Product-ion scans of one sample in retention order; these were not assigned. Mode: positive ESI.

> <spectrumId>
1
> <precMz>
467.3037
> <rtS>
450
467.3091,100.0
465.3851,43.9
351.2134,42.8
283.1753,31.0
249.1772,35.4
206.0249,39.8
192.1370,28.8
147.1039,52.1
130.1325,29.5
103.0776,29.9
END

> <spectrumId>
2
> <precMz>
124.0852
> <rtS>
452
124.1126,3.1
124.0865,100.0
124.0354,14.6
123.0994,8.6
END

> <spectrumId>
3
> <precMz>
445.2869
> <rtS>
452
443.3878,100.0
426.3751,37.4
425.3740,69.7
402.3106,23.9
191.1795,47.1
162.1648,23.2
151.1067,22.6
147.0991,36.6
145.1033,23.7
110.0690,24.9
END

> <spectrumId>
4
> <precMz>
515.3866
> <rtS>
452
515.3884,100.0
495.2051,2.3
482.3562,2.7
441.3110,2.8
431.2321,2.0
178.9992,1.9
125.1328,3.2
121.1006,2.6
87.0414,1.9
80.9463,2.5
END

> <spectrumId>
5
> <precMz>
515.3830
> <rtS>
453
515.3874,100.0
488.2629,2.9
482.1808,3.3
424.7585,2.4
421.2340,2.2
259.0423,2.2
147.1020,5.2
139.0448,3.2
133.0974,2.9
101.0582,3.3
END

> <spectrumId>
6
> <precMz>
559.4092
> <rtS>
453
559.4149,100.0
557.4393,8.1
352.1835,7.7
351.2809,6.8
303.6904,6.5
244.2959,8.2
243.2363,5.9
205.1477,7.8
96.9273,7.6
89.0560,7.2
END

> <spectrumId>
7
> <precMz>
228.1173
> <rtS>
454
228.1176,100.0
212.1870,13.6
210.1533,12.6
209.1374,25.1
197.1744,2.5
193.1504,14.8
184.1666,14.4
164.9340,17.9
111.0775,11.3
96.0885,15.9
END

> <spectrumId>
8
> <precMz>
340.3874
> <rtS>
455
338.0984,62.8
323.2408,51.9
301.2044,53.5
278.1135,100.0
269.1937,45.7
249.0220,56.6
END

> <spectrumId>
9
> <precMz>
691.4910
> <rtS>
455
691.4942,100.0
687.5433,1.3
631.3860,1.0
443.2979,1.0
331.1724,1.0
228.1123,1.1
185.1872,1.0
177.1100,2.3
159.1376,1.0
134.0862,1.0
END

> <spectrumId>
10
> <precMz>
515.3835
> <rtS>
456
497.3461,40.9
472.2310,44.9
333.9778,42.6
281.1707,72.2
263.1886,49.4
229.2257,54.6
177.1145,42.6
164.0807,48.9
145.0862,50.0
131.1062,100.0
END

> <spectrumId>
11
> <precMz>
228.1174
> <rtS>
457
228.1185,100.0
226.2162,5.3
211.1206,8.1
186.9621,13.2
125.0979,10.3
END

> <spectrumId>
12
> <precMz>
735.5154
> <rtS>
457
735.5194,100.0
733.5108,13.0
673.4799,6.0
659.3556,6.1
650.9324,8.4
570.4131,6.5
547.3495,6.3
344.1918,6.6
228.1215,7.7
223.7755,7.6
END

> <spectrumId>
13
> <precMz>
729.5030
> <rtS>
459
729.5026,100.0
727.9817,4.5
727.4997,5.5
726.9714,5.9
720.0247,4.4
699.3284,5.2
671.4290,4.9
564.3403,4.7
199.0965,5.2
103.0760,5.1
END

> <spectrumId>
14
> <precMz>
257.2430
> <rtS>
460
257.2461,100.0
237.2191,7.3
230.1013,7.9
202.1335,11.0
123.1466,3.9
END

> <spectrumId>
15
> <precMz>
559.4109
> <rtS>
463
559.4157,100.0
557.2880,6.9
427.3044,7.1
425.3163,7.6
302.0531,6.7
285.0323,8.6
278.1062,6.4
175.1266,7.1
157.1221,6.9
89.0579,10.0
END

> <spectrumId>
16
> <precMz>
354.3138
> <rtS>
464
354.3172,100.0
333.3011,9.5
332.3044,18.7
331.3013,64.0
314.2914,7.3
313.2937,14.6
228.1198,5.7
155.1097,6.4
113.0789,7.8
99.0590,5.8
END

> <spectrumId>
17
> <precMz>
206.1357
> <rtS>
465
206.1374,100.0
189.1267,5.1
188.1247,12.9
170.1133,17.4
102.0545,11.8
76.0748,4.4
END

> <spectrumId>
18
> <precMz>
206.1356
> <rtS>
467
206.1363,100.0
188.7917,0.6
188.1223,10.0
188.0619,1.0
170.1171,8.1
163.9075,3.2
148.0847,2.3
124.0765,2.4
END

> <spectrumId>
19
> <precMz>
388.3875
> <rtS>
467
388.3896,100.0
385.2914,1.8
360.0753,1.7
348.8037,1.2
327.2280,1.3
297.3368,2.9
297.2592,1.3
296.3295,12.2
296.2928,1.3
91.0544,3.6
END

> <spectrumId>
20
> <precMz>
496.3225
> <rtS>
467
494.5611,100.0
263.1824,24.0
233.2000,25.0
177.1080,31.2
171.1362,29.9
147.0996,29.2
117.0918,67.9
101.0624,27.3
99.0781,25.6
89.0585,26.6
END

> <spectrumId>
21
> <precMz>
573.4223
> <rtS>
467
569.3091,100.0
564.8937,62.1
437.2340,91.3
393.2115,71.8
305.1800,71.4
254.1463,59.2
228.1136,92.2
177.1092,98.0
133.0839,63.6
101.0561,68.4
END

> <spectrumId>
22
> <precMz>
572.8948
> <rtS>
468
572.8987,100.0
569.3879,100.0
564.8740,51.2
417.7383,44.3
249.1673,57.7
228.1159,92.5
165.1577,50.2
161.9403,54.7
133.0846,44.3
89.0615,65.7
END

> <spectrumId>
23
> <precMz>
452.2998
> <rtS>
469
452.3030,100.0
450.7962,12.8
441.3113,9.2
331.1788,8.4
298.8006,10.1
282.2888,13.3
229.1278,10.1
149.0601,14.9
117.0872,9.8
87.0735,11.5
END

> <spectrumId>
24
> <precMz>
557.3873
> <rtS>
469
555.8300,24.7
554.8571,32.3
554.4625,39.9
554.4242,28.3
554.3623,100.0
553.8598,90.5
553.3750,24.2
521.0435,24.7
441.3058,23.9
228.1673,31.8
END

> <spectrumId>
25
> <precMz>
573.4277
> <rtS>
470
573.4301,100.0
569.7078,5.4
564.8827,4.9
564.3823,8.4
461.2767,5.1
459.3048,6.2
409.2428,6.2
243.2358,5.2
133.0859,16.9
97.0991,4.9
END

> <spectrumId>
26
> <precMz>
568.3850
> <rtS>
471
568.3854,100.0
565.6469,24.3
531.8394,14.9
509.8317,16.3
298.3488,16.4
257.2202,15.8
255.1545,16.9
103.0803,14.8
101.0623,15.6
85.1047,20.5
END

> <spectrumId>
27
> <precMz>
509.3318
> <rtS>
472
509.3360,100.0
507.3637,3.1
498.8497,5.2
498.3417,4.6
481.2635,4.2
384.2381,2.9
232.1301,3.7
177.1142,4.7
133.0850,5.5
111.1207,4.6
END

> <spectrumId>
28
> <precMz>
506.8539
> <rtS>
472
499.3448,57.9
498.3458,100.0
438.2426,61.0
405.1704,53.5
305.2740,61.0
173.1538,67.3
164.9221,61.0
131.0857,69.2
97.1041,63.5
89.0573,61.0
END

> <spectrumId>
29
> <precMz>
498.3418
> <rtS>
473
495.5661,82.9
495.3445,79.1
477.4019,81.0
410.7901,75.2
373.7109,89.5
180.0131,93.3
133.0826,82.9
123.1185,100.0
112.1185,75.2
97.0978,81.0
END

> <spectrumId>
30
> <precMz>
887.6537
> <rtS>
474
887.6670,16.3
885.6483,11.3
347.2746,10.5
289.2343,36.3
232.1953,15.3
231.1954,55.0
175.1362,9.9
173.1525,100.0
117.0920,12.8
115.1109,32.2
END

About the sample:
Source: Homo sapiens
Instrument: maXis
Preparation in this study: Skin swab extracts analysed by LC-MS/MS on a maXis qTOF instrument.
Study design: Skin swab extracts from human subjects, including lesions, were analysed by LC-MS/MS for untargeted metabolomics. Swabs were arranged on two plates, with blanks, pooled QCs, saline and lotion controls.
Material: skin swab extract
Study: skin swabs
